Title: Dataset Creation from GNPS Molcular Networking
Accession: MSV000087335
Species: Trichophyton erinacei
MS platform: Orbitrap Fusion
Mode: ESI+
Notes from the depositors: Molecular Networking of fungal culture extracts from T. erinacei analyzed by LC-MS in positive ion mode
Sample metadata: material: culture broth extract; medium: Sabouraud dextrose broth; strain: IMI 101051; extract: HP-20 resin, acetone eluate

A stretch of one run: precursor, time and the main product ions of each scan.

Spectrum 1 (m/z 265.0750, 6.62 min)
167.0011 [2658]
169.2041 [1554]
195.0620 [3537]
206.0111 [1600]
208.1021 [933]
211.0601 [3574]
219.1730 [1118]
220.0811 [1400]
222.1131 [8007]
223.1351 [9999]
224.1260 [1485]
235.0781 [8808]
236.0570 [7114]
237.0701 [8339]
238.2181 [1870]
246.0040 [1144]
247.0941 [8349]
248.0741 [1778]

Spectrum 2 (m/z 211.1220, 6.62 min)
167.1011 [1498]
169.1231 [5903]
170.1021 [1518]
193.0821 [9999]
194.0741 [2536]
205.1441 [2702]
206.1061 [1555]
207.1081 [1832]

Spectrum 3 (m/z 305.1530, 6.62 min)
112.0581 [9999]
207.9940 [458]
259.1281 [3669]
260.0161 [669]
287.1821 [6093]
288.1731 [887]

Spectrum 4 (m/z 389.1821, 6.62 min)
215.1431 [403]
224.0861 [804]
244.0680 [1019]
261.0941 [463]
292.0831 [674]
341.1291 [9999]
342.1271 [2553]
343.1351 [472]
371.1801 [2678]
372.1831 [952]

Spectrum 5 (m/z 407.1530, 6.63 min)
263.1711 [1103]
358.1871 [1025]
360.0601 [465]
362.2321 [485]
378.1671 [402]
379.1141 [559]
388.1741 [805]
389.1550 [9999]
390.0941 [1846]

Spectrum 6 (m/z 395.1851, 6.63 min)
121.9950 [1412]
168.0321 [5156]
249.0601 [1653]
250.0471 [1782]
297.1971 [1503]
336.2271 [1465]
348.0471 [2634]
349.1711 [9198]
350.1470 [6157]
351.1261 [2436]
352.0961 [2314]
365.1890 [4187]
366.1081 [6308]
367.0991 [2403]
368.2141 [3322]
376.1350 [7675]
377.1380 [9999]
378.1521 [7114]

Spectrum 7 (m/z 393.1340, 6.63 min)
219.2341 [1742]
249.1030 [1753]
318.2101 [3659]
319.1320 [1478]
333.1070 [1384]
345.1710 [6142]
346.2010 [1650]
347.0730 [4165]
348.1111 [2364]
349.1481 [1546]
350.1421 [1999]
351.3081 [1997]
357.3110 [1416]
365.0760 [3791]
366.1291 [3972]
375.0690 [9999]
376.1371 [4982]
377.1811 [1664]

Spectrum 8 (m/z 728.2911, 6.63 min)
523.4761 [1841]
608.2341 [1782]
614.2510 [1886]
650.4180 [2245]
654.2141 [2438]
663.4930 [2330]
672.1780 [2023]
679.9111 [3005]
691.2321 [4133]
692.3080 [5288]
693.2200 [5961]
694.6951 [3249]
704.2270 [3242]
709.1960 [9999]
710.2151 [9677]
711.1570 [6786]
718.1650 [1932]
719.3661 [6288]

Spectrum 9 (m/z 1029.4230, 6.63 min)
387.0431 [1175]
615.2200 [4108]
616.3210 [2383]
628.2151 [1578]
656.2690 [1852]
658.4091 [1744]
673.1821 [1252]
727.3110 [1406]
755.5320 [1759]
819.3060 [9999]
820.3621 [5048]
901.3911 [6440]
902.3541 [5156]
917.5470 [980]
932.3871 [5419]
933.2991 [3271]
1011.3401 [9613]
1012.3281 [3664]

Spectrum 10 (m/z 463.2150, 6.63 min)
153.1190 [442]
219.9440 [567]
238.0810 [1219]
365.2460 [521]
378.1210 [936]
406.1441 [9999]
407.1220 [4492]
408.3860 [969]
435.3051 [5483]
436.2171 [1452]
447.4221 [411]

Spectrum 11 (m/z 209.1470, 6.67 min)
137.1660 [544]
149.1011 [3186]
163.0801 [2512]
164.0380 [711]
165.0521 [644]
191.1581 [9999]
192.1081 [1020]

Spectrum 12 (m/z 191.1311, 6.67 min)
149.1141 [3078]
150.0400 [403]
161.0651 [1060]
163.1731 [9999]
164.2110 [1202]
173.0821 [1625]

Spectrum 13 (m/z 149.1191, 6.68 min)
81.9681 [889]
107.0340 [2043]
108.0540 [1173]
116.9041 [1157]
121.0600 [5366]
130.9080 [1194]
132.0901 [2780]
133.1001 [1016]
134.0450 [9999]
135.1260 [2406]
145.0551 [2600]

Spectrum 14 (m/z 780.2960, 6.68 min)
498.1920 [577]
513.2921 [660]
555.2090 [605]
612.2101 [536]
615.1591 [702]
633.2890 [1297]
665.2330 [926]
669.2030 [497]
683.2401 [3762]
684.1790 [983]
734.3101 [553]
736.3231 [2053]
737.3701 [1083]
744.2540 [860]
752.2621 [2184]
753.3181 [790]
762.2720 [9999]
763.2781 [3786]

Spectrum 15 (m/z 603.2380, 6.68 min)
189.0840 [605]
290.1331 [431]
318.1871 [2429]
387.2090 [5224]
388.1840 [1214]
415.1700 [9999]
416.1451 [2355]
506.1691 [3025]
507.1920 [631]
585.2111 [495]

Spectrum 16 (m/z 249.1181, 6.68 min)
193.1000 [1809]
204.0711 [2135]
205.0861 [429]
206.1110 [2169]
207.1071 [1598]
219.0861 [435]
220.1300 [602]
221.1311 [9999]
222.1080 [1463]
223.0951 [637]
231.0861 [522]

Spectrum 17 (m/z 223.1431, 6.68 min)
167.1161 [9999]
168.1011 [1014]
185.0731 [1577]
195.1061 [2474]
196.0991 [477]
204.0931 [1488]
205.0771 [988]
206.0521 [1853]
207.0941 [1129]
218.1120 [561]
219.1340 [479]

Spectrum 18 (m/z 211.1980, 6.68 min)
167.0811 [815]
169.0381 [3188]
169.9881 [472]
193.1181 [4292]
194.0361 [740]
205.0841 [6689]
206.1231 [9999]
207.1090 [1911]

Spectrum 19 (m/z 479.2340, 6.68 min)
323.2010 [1138]
335.1530 [480]
350.1290 [442]
351.1261 [745]
380.1151 [1694]
381.1220 [818]
382.1551 [1770]
408.2531 [1483]
418.0630 [431]
433.1460 [610]
434.1301 [958]
435.1660 [450]
450.1570 [989]
451.2010 [9999]
452.2541 [2275]
460.1421 [1608]
461.1991 [3806]
462.2090 [2383]

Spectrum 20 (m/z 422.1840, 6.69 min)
325.1171 [1201]
337.1660 [485]
351.1651 [520]
365.0551 [940]
394.1820 [9999]
395.1550 [1720]
404.1750 [1698]
405.0590 [656]

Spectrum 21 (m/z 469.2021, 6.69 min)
269.1120 [1028]
270.1731 [561]
287.0881 [6166]
288.0751 [830]
341.1290 [944]
342.1271 [799]
343.0960 [792]
344.1370 [513]
394.2270 [1720]
395.1391 [2671]
398.1731 [3537]
399.1421 [480]
424.1821 [1405]
425.0730 [467]
426.2050 [1016]
451.1951 [1940]
452.1810 [9999]
453.2811 [3203]

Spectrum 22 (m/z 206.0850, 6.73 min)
179.0611 [9999]
202.1250 [5650]
203.0821 [4841]

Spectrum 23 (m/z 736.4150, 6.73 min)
285.9880 [2671]
491.3650 [2695]
548.1730 [3166]
553.2980 [2651]
564.3351 [2920]
609.8881 [2639]
661.0601 [2873]
671.1810 [3557]
691.3220 [3396]
699.2970 [2614]
700.3420 [4907]
701.1780 [4738]
708.4850 [3755]
717.4431 [5551]
718.2811 [8300]
719.3240 [9999]
722.7861 [9203]
728.2080 [2527]

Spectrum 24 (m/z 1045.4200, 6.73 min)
469.1520 [2068]
545.1421 [1715]
613.2621 [1752]
631.3370 [6308]
656.1940 [3127]
727.3010 [1712]
737.3010 [2367]
755.3580 [4213]
756.2060 [1560]
835.3510 [7748]
836.3521 [4848]
883.3171 [5258]
901.4020 [5244]
902.2941 [3342]
948.3940 [4350]
949.3760 [1998]
1027.3721 [9999]
1028.3330 [9149]

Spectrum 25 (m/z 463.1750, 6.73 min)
220.1080 [835]
226.0060 [1239]
238.1970 [612]
307.0751 [406]
366.0991 [614]
378.2030 [1507]
379.0021 [416]
406.1501 [9999]
407.2361 [4057]
435.2041 [4997]
436.1700 [1283]
445.0571 [839]

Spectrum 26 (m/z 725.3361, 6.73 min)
382.3421 [1316]
407.2121 [3530]
424.2071 [4348]
425.2081 [1100]
464.2870 [1044]
481.2701 [1893]
549.1891 [4829]
550.2820 [1382]
566.2581 [5444]
567.2881 [1731]
577.2490 [5727]
578.2531 [1673]
594.2560 [9999]
595.3510 [5405]
612.2661 [7841]
613.2781 [2176]
708.2850 [6240]
709.3040 [1716]

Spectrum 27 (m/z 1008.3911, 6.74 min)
577.2720 [4145]
679.4471 [2536]
707.3741 [3337]
708.2900 [6347]
709.1690 [2407]
725.1890 [3286]
747.2991 [3838]
764.3360 [3205]
832.4030 [4619]
833.3550 [7094]
849.3500 [9999]
850.5261 [4575]
860.3431 [4494]
877.4330 [8549]
878.3470 [2929]
895.3800 [9330]
896.3051 [4065]
991.4171 [5400]

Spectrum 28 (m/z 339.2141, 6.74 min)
138.1281 [2827]
169.1161 [1129]
197.1010 [1748]
237.2571 [9999]
238.1931 [1212]
242.1511 [2807]
254.1251 [9286]
265.2131 [4392]
322.2401 [493]

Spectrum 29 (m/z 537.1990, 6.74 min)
391.1671 [1412]
393.2180 [1333]
394.2531 [1338]
409.3031 [1094]
438.0491 [1063]
491.1410 [2201]
492.2541 [2363]
501.2401 [1449]
502.1151 [1313]
506.0441 [1365]
508.1570 [4260]
509.1801 [2217]
510.1571 [1113]
518.3201 [4526]
519.2200 [9999]
520.2930 [4936]
521.3401 [1388]
528.8720 [1042]

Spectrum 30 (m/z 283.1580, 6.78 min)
211.1021 [2378]
223.1310 [989]
235.1071 [1532]
236.1280 [516]
237.1391 [527]
239.1201 [9999]
240.0770 [1926]
247.1010 [2108]
248.0770 [429]
265.0980 [2303]
266.0981 [534]

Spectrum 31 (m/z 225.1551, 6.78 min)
84.0170 [449]
86.0881 [620]
114.0731 [620]
141.0640 [659]
179.1011 [476]
197.1481 [9999]
198.1211 [934]
207.1721 [4467]
208.1641 [481]
218.0371 [1477]
219.1210 [1455]
220.1681 [411]

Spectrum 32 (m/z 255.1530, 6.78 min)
114.0870 [1225]
169.0281 [1162]
182.1100 [1326]
183.1521 [822]
184.1441 [1344]
185.1260 [663]
197.0311 [1086]
202.2030 [684]
209.1581 [2254]
210.0610 [1424]
213.1700 [646]
214.1341 [1820]
227.1571 [2832]
228.0231 [2688]
236.1201 [1711]
237.1401 [9999]
238.0811 [4338]
239.0100 [849]

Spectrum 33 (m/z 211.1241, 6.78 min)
167.0821 [1771]
169.0491 [7856]
170.0590 [1171]
193.0451 [9999]
194.0381 [2624]
205.1381 [2903]
206.1241 [3249]
207.1560 [806]

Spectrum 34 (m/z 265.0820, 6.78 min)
167.0641 [2817]
169.1391 [1396]
193.1220 [838]
195.0251 [4484]
206.0340 [1071]
207.0401 [883]
211.1561 [3061]
219.0791 [1101]
221.1851 [1446]
222.1250 [5341]
223.1100 [9999]
235.1010 [6601]
236.0581 [5610]
237.0631 [5331]
238.1400 [1455]
246.1090 [1038]
247.1121 [4668]
248.1301 [1213]

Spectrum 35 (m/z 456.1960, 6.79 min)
286.1641 [1009]
339.1071 [888]
410.1800 [607]
428.2310 [1732]
438.2430 [9999]
439.2671 [981]

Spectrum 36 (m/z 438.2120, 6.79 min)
225.1480 [433]
240.1420 [431]
353.1660 [3691]
381.1920 [6572]
382.1861 [1277]
410.2090 [9999]
411.2740 [1800]
420.2060 [1015]

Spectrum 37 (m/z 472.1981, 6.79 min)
268.2031 [1017]
290.2090 [653]
325.1581 [1006]
375.1140 [1152]
387.1511 [1897]
427.1870 [1037]
428.1610 [440]
444.1821 [8910]
445.1600 [2373]
454.1511 [9999]
455.2001 [2049]

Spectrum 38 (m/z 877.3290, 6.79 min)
387.1861 [453]
406.2111 [582]
415.2161 [677]
463.1891 [1889]
464.2521 [474]
560.1971 [458]
640.2671 [431]
730.2551 [2754]
731.2581 [727]
849.3431 [9999]
850.3690 [3005]

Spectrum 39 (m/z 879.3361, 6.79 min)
463.2241 [532]
464.2001 [792]
731.2700 [1726]
732.3141 [580]
850.3450 [9999]
851.3021 [2278]
852.3921 [470]

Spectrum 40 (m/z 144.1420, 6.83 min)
115.0901 [666]
116.0771 [432]
117.1141 [9999]
118.0710 [839]
127.0301 [5170]
128.0621 [2318]

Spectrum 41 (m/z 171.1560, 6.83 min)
142.1011 [521]
144.0971 [5522]
154.0541 [9999]
155.0551 [968]
156.0281 [1084]

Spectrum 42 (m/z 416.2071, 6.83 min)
171.1350 [1727]
242.1331 [558]
246.1301 [658]
270.1680 [4311]
271.1591 [712]
313.1421 [1896]
341.1400 [9999]
342.0811 [1905]
398.1940 [647]

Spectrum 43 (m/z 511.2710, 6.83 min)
188.0631 [633]
270.1331 [489]
341.1771 [523]
398.1711 [488]
412.1971 [521]
466.2001 [491]
483.2870 [9999]
484.2281 [2317]
493.2600 [1981]
494.2371 [708]

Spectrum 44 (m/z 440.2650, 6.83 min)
188.0251 [1064]
270.0871 [1120]
327.1521 [1119]
341.2500 [704]
412.2681 [9999]
413.2771 [2167]
422.2171 [695]

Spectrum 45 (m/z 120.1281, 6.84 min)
91.0501 [2580]
91.9860 [1175]
94.0291 [1548]
103.0690 [9999]
104.0440 [1626]

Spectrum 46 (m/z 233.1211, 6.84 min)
86.0691 [710]
94.0591 [676]
120.1130 [1874]
121.0831 [868]
133.0571 [717]
147.0840 [950]
158.0951 [646]
161.0590 [2062]
170.1190 [945]
173.0520 [9999]
174.0760 [1161]
186.1141 [737]
187.1441 [944]
188.1321 [1567]
203.0540 [6342]
204.0501 [2561]
205.1771 [859]
215.0750 [2262]

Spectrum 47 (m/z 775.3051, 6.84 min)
435.1540 [643]
453.1581 [537]
463.0881 [493]
493.1490 [778]
508.2851 [503]
547.1631 [732]
550.1330 [1272]
589.1340 [558]
607.2120 [1043]
660.1791 [1166]
661.1830 [1568]
678.2790 [1214]
718.4041 [1014]
747.2411 [907]
748.1950 [1208]
757.3011 [9999]
758.3320 [3535]
759.5881 [638]

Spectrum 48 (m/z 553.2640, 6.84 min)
210.9821 [456]
240.1451 [980]
268.1130 [2085]
286.1801 [1152]
343.2070 [1142]
353.2471 [2207]
354.1771 [630]
365.1470 [501]
381.2081 [3523]
382.2341 [732]
450.2631 [2798]
451.2281 [724]
456.2641 [9999]
457.1911 [2272]
478.2751 [3545]
479.1511 [1013]
524.2581 [474]

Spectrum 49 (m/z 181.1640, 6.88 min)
68.0551 [649]
70.0331 [1036]
85.1141 [442]
113.0471 [9999]
114.1161 [545]
153.1611 [6874]

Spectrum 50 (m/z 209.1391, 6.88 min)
67.9601 [460]
86.0931 [9999]
114.1171 [760]
136.0171 [1255]
149.0611 [583]
163.1220 [819]
164.0661 [1195]
166.1471 [1357]
181.1461 [4436]
191.1031 [2258]
192.1391 [1400]

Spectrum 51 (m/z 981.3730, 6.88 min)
398.2041 [1280]
479.2811 [646]
587.2480 [923]
594.2300 [1258]
605.2460 [1360]
651.3500 [2064]
704.3661 [625]
743.2900 [1399]
773.3220 [2236]
800.2631 [1855]
809.2921 [755]
812.3431 [1247]
830.3201 [2832]
866.3011 [1091]
915.3810 [4526]
927.3530 [2634]
945.3940 [9999]
963.3911 [861]

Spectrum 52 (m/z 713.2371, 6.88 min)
415.1920 [453]
642.2081 [1720]
643.2761 [525]
685.2760 [3213]
686.2330 [1161]
695.2120 [9999]
696.2070 [2942]

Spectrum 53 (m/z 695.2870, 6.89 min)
248.0851 [546]
285.1470 [723]
361.1081 [1198]
390.2070 [1565]
418.1210 [6581]
419.1051 [1191]
537.1581 [1837]
538.2211 [835]
548.1931 [1703]
549.2831 [625]
565.1310 [816]
610.2970 [556]
649.2480 [1000]
659.2720 [817]
667.2711 [9071]
668.2170 [4016]
677.2540 [9999]
678.2350 [4314]

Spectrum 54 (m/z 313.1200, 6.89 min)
109.0610 [1213]
120.0731 [9999]
121.0881 [1054]
132.0321 [692]
138.0561 [8212]
166.0861 [2898]
175.1281 [1626]
187.0670 [956]
201.0921 [982]
203.1271 [1857]
222.0851 [1412]
228.1211 [1417]
229.1141 [3735]
240.0701 [1549]
257.1691 [989]
268.1920 [1653]
285.1270 [9530]
286.1371 [2365]

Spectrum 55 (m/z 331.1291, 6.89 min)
120.0751 [2373]
130.0321 [1572]
183.1971 [1415]
205.0991 [1383]
211.1831 [3681]
212.1091 [1008]
243.0341 [1177]
257.1141 [1626]
285.1141 [2206]
286.0851 [2568]
290.1331 [2749]
301.1510 [2820]
302.1230 [1529]
303.1571 [9999]
304.1320 [4365]
312.2321 [1311]
313.1550 [6806]
314.1651 [4072]

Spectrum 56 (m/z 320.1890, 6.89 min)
127.1300 [445]
148.0591 [451]
174.9960 [411]
176.0701 [2898]
177.1670 [660]
183.0850 [730]
211.1291 [5200]
212.0941 [733]
222.1250 [587]
247.0741 [519]
260.1001 [436]
274.1880 [721]
275.1871 [1040]
292.1570 [9999]
293.1271 [2322]
302.1561 [2174]
303.0840 [665]

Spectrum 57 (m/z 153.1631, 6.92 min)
70.0100 [9999]
70.9890 [1919]
84.0461 [1136]
112.0180 [790]
126.1330 [965]
136.0831 [3437]
138.9410 [1842]

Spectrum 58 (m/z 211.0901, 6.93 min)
166.9631 [515]
169.1220 [6650]
193.0821 [9999]
194.0450 [2064]
205.0951 [1855]
206.1181 [2639]
207.0360 [1064]

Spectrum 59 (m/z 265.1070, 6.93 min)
166.9971 [3242]
169.0910 [2583]
193.0981 [1485]
195.0861 [4150]
207.0261 [870]
208.0800 [929]
211.0910 [3178]
221.2061 [993]
222.0851 [6572]
223.0961 [9555]
224.1230 [1554]
235.0631 [9999]
236.1051 [6679]
237.1081 [7089]
238.0501 [900]
246.2291 [2485]
247.1651 [6542]
248.0171 [1902]

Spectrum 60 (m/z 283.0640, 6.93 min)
211.1370 [2317]
223.1581 [1113]
235.1101 [1605]
236.1100 [470]
239.1121 [9999]
240.0501 [1421]
247.0671 [2114]
247.9870 [435]
265.1041 [2275]
266.1020 [421]
